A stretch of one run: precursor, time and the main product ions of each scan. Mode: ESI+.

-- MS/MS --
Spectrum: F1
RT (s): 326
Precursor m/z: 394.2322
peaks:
73.016  5
90.054  5
95.030  5
132.082  100
152.019  11
170.045  16
171.013  5
243.938  5
254.041  5
255.075  5
255.751  5
257.980  5
261.214  5
261.978  5
263.089  5
263.919  5
264.826  5
265.021  5
265.923  5
266.868  5
268.823  5
269.074  5
269.734  5
271.280  5
275.836  5
349.856  5
366.058  5
391.992  5

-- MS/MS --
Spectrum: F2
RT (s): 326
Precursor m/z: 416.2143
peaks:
136.049  20
154.063  100
170.036  6
249.996  6

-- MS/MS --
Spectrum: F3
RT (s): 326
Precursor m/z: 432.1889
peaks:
152.024  6
170.038  100
265.078  6
283.096  7

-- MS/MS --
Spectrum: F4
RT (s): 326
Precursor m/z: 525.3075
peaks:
132.080  100
170.040  5
263.155  30

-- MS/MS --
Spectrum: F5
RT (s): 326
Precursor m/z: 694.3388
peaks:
132.080  44
170.036  87
263.155  14
301.113  100
414.173  7
432.189  38
563.249  11

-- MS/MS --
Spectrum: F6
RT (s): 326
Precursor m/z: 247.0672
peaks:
80.976  4
98.987  100

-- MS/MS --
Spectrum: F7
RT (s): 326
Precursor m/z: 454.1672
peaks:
98.986  62
170.036  4
192.021  100
230.929  6
281.054  6
305.069  6
323.090  34

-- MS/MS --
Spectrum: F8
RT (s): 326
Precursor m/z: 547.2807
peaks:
132.080  11
136.049  8
154.065  100
170.040  45
223.120  4
267.116  17
285.135  48
306.025  13
324.035  21
362.167  11
380.177  11
398.084  5
398.185  10

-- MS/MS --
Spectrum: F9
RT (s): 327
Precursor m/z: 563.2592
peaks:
170.038  100
283.091  14
301.106  16
378.141  5
396.163  5
414.171  4

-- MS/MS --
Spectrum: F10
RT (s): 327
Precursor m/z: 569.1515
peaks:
170.038  24
176.042  5
283.105  5
301.103  5
307.007  100
307.112  11
322.976  10
346.015  11
378.143  5
384.943  6
438.073  8

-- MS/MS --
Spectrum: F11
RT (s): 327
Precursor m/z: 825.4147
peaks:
170.042  12
301.110  25
432.184  100
563.262  25

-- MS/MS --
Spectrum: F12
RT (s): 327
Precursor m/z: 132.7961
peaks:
43.030  38
44.051  100
45.054  90
90.058  6
91.061  10

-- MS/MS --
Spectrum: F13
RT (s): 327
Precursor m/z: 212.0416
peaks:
45.035  10
54.990  10
59.062  7
71.952  7
80.978  7
91.060  7
94.064  7
98.976  100
119.069  7
126.039  7
136.082  7
151.882  7
152.016  18
170.029  7

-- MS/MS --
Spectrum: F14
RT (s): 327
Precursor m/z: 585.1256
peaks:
132.080  6
170.037  8
192.023  35
230.927  8
322.979  100
323.083  74
361.997  29
436.161  8
454.156  15
493.048  6

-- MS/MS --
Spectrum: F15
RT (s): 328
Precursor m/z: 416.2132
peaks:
136.051  33
154.064  100
223.122  4

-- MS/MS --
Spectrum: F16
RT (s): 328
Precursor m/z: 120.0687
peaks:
56.051  100
57.035  14
74.062  18

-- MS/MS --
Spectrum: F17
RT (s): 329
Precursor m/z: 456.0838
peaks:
56.050  100
57.034  16
74.062  16
180.008  13
192.025  5
194.024  13
226.982  7
235.966  14
244.175  14
248.966  26
266.976  7
271.005  6
292.994  75
324.000  7
325.078  5
337.025  43
368.035  17
412.057  10

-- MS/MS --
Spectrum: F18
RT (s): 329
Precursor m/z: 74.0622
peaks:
41.027  9
42.036  13
43.019  17
44.051  29
45.037  13
46.492  4
51.532  4
53.017  4
53.881  4
54.000  9
56.052  100
56.723  4
57.035  49
57.959  4
59.042  4
64.482  4
65.449  4
69.266  4
74.065  4

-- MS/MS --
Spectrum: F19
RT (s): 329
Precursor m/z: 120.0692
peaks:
56.051  100
57.035  17
74.062  21

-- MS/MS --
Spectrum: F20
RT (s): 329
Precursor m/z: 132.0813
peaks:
43.030  23
44.051  100
90.057  4

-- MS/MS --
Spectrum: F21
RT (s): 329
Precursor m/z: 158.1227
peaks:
41.043  7
42.034  7
43.029  13
44.051  66
56.961  3
58.065  56
67.059  7
68.051  24
69.048  7
70.066  10
71.049  10
72.059  13
73.030  7
74.063  7
83.000  13
84.083  35
85.091  7
86.061  7
87.081  13
90.057  74
95.051  7
96.045  3
97.013  3
98.040  3
116.077  7
132.082  16
140.115  7
158.123  100

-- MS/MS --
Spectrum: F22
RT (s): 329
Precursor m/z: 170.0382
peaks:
68.053  13
70.069  6
81.050  6
82.066  6
83.062  46
95.060  6
96.070  16
97.078  6
109.077  16
110.072  6
124.091  100
125.080  6
135.064  6
139.052  6
158.128  6

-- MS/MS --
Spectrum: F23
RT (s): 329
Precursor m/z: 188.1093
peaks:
84.046  100
85.030  4
130.053  11

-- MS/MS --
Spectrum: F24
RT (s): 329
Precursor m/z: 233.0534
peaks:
56.051  10
56.965  10
67.983  7
70.000  7
72.959  13
84.046  100
85.030  7
113.990  75
130.050  16
171.086  7

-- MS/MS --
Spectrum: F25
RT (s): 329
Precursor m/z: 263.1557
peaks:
44.051  4
90.057  32
132.082  100

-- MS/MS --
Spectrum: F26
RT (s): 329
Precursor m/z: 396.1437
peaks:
90.057  7
113.990  8
132.082  38
189.024  100
207.036  5
233.055  11

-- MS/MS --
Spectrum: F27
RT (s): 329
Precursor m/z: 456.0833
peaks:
72.083  6
113.993  6
180.012  25
189.026  61
194.017  6
207.032  10
211.151  6
226.982  6
233.057  13
235.966  13
244.173  6
248.964  30
266.983  10
271.003  6
292.081  6
292.992  100
324.005  6
337.022  49
368.030  13
412.063  13
456.083  6

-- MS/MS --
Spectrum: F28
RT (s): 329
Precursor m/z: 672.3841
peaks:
114.057  20
149.904  10
153.055  10
154.965  10
179.805  10
180.007  20
195.987  20
200.136  10
226.976  10
228.142  20
243.100  30
244.175  20
255.007  10
258.125  10
260.136  20
284.090  10
292.864  10
292.999  20
302.214  10
337.027  10
366.215  10
368.013  10
371.174  85
434.100  20
442.237  20
470.244  100
515.143  20
541.294  30

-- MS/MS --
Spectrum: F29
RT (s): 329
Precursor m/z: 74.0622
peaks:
40.008  12
41.029  12
42.035  18
43.022  30
44.051  18
44.457  6
45.035  18
45.914  5
46.067  5
50.895  5
52.009  6
53.016  12
53.527  5
53.860  5
53.999  12
55.704  5
55.889  5
56.050  97
56.290  5
57.035  100
57.293  5
57.501  5
58.031  5
58.726  6
59.044  6
60.258  12
67.831  6
74.062  18

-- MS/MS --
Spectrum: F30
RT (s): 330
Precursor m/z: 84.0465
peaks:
41.038  16
42.035  100
43.018  32
43.992  7
44.907  7
55.056  7
56.051  52
57.017  8
57.898  7
59.039  7
60.900  7
62.892  7
63.090  7
64.093  7
68.065  7
69.096  7
76.942  7
81.082  7
82.087  7

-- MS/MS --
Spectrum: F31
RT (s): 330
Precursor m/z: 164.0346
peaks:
56.050  4
62.983  100

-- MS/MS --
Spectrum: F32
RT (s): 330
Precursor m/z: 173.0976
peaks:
70.067  100

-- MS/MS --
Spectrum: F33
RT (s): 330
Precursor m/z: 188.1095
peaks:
84.047  100
85.030  4
130.053  11

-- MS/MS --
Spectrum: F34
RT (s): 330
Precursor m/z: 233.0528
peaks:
56.966  15
70.069  39
71.953  8
72.962  31
84.084  23
85.029  8
86.065  15
87.022  8
100.905  8
102.954  8
105.002  8
109.127  8
109.994  15
113.990  100
126.063  8
132.071  8
157.070  7
159.173  7
160.071  7
162.054  7
162.810  7
164.028  7
164.841  7
174.055  8
181.142  8
188.792  8
211.781  8
213.012  8

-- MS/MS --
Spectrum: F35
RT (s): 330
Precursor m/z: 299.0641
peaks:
153.983  100
192.998  10
211.008  29

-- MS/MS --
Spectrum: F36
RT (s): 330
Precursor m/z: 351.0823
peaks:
73.006  17
88.099  17
104.011  17
116.877  17
120.006  17
128.003  17
128.843  17
130.008  17
133.085  17
134.021  17
145.982  17
153.978  100
159.137  17
164.043  17
172.005  17
173.038  17
174.055  17
188.073  17
192.080  17
211.012  51
214.067  34
232.073  67
247.008  34
247.131  17
255.046  17
272.228  17
280.141  34
351.082  34

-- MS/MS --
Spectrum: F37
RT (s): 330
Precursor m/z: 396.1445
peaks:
189.024  100
207.038  5
233.055  15

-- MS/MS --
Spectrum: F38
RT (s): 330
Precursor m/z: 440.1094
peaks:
120.012  5
164.037  23
175.970  7
189.026  14
211.004  9
219.988  7
232.990  47
251.002  28
255.037  7
277.021  100
308.025  41
321.052  51
352.057  24
396.080  15
440.114  14

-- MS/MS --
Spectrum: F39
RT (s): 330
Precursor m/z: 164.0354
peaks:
62.985  100

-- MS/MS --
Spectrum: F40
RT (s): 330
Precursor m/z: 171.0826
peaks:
40.904  7
56.053  9
62.982  82
68.046  9
69.055  9
70.068  9
73.017  7
84.047  100
84.934  9
96.074  17
97.078  17
111.060  9
112.040  7
112.884  7
113.960  7
115.148  7
116.921  7
119.019  7
121.865  7
122.838  7
123.865  7
124.868  9
125.074  17
125.948  7
126.079  7
129.076  7
130.048  9
132.946  7

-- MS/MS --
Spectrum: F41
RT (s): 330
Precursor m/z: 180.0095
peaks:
45.037  33
56.053  33
56.969  67
57.072  33
70.064  29
72.016  29
72.903  29
74.063  33
74.990  29
78.957  100
80.966  67
84.047  33
101.869  29
108.121  33
113.940  29
118.133  29
118.955  29
119.912  33
121.063  29
122.062  29
124.020  33
125.831  29
126.874  33
132.153  29
134.084  29
135.120  29
137.956  29
138.905  29

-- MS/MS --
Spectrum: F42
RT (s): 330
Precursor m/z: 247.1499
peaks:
60.057  19
70.067  100
71.051  7
72.081  6
74.024  6
88.079  5
90.055  7
95.062  5
112.089  10
115.089  26
116.074  46
130.101  12
142.090  21
144.114  6
158.096  11
175.126  34
187.116  8
188.096  34
247.151  6

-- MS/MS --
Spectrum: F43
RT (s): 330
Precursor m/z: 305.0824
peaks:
62.982  7
120.006  32
164.035  100

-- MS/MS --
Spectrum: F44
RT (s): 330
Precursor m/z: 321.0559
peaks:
62.982  8
120.006  32
135.979  8
164.034  100
175.968  5
180.010  43
232.992  8

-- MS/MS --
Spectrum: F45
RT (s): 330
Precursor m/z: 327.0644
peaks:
98.986  9
141.989  100
160.000  10
239.005  9

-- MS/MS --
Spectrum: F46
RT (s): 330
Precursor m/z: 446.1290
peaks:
164.035  100
305.082  17

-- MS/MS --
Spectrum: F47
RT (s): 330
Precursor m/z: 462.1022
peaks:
73.049  7
164.037  100
180.007  52
261.057  7
277.012  7
305.082  17
321.062  7
341.030  17
446.138  7
446.295  7

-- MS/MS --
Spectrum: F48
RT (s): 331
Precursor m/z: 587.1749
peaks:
164.034  19
305.082  23
446.129  100
587.172  6

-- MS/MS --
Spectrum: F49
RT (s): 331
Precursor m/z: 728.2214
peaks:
164.039  5
305.079  9
446.120  100
565.135  5
587.172  28
609.159  9
728.223  23

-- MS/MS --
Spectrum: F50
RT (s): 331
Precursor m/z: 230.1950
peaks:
70.067  7
71.069  7
72.051  10
100.078  100
114.098  10
128.957  10
212.186  10

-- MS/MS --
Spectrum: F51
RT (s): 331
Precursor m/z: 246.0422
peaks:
62.982  49
120.007  100
164.035  63

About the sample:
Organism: Homo sapiens
Acquired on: ABI Sciex 6600 TripleTOF
Genotype: wild type
Strain: MCF-7
Material: breast cancer cells
This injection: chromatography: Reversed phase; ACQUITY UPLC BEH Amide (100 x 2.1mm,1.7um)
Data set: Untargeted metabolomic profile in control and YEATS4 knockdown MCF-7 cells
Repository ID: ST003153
